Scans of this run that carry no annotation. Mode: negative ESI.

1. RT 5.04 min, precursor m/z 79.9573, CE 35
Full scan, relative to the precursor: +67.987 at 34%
79.9571:100 50.7279:9 46.3950:6 54.7487:6 43.6929:6 59.2514:5 52.0950:5

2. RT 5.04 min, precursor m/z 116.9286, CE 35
99.9255:100 116.9282:54 59.0136:5

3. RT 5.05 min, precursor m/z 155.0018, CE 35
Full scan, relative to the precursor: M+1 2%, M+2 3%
59.0136:100

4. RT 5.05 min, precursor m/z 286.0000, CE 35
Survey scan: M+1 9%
59.0136:100 141.9572:5

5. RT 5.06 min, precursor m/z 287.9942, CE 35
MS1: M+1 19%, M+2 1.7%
59.0136:100 143.9517:4 203.9727:4

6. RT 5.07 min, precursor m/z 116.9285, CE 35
100.9257:100 59.0136:21

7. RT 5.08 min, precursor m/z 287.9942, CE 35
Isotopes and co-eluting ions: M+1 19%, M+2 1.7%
59.0136:100 60.0169:13

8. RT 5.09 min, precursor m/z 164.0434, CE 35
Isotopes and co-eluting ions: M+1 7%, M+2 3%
92.0584:100 41.9982:21

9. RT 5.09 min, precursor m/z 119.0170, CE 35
59.0136:100

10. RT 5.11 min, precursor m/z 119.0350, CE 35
59.0135:100

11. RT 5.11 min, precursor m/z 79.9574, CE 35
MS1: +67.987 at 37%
79.9571:100 50.7280:10 50.7268:8 40.9279:6 58.2979:5 40.7283:5

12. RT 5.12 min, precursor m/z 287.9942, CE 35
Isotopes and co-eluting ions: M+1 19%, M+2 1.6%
59.0136:100 61.0178:9 60.0169:9

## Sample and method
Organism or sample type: Homo sapiens
Acquired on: Thermo Orbitrap Fusion Lumos Tribrid
Preparation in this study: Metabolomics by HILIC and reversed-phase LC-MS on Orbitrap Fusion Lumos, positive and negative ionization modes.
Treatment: untreated control
Material: CAR-T cells
Method: HILIC negative mode
Health: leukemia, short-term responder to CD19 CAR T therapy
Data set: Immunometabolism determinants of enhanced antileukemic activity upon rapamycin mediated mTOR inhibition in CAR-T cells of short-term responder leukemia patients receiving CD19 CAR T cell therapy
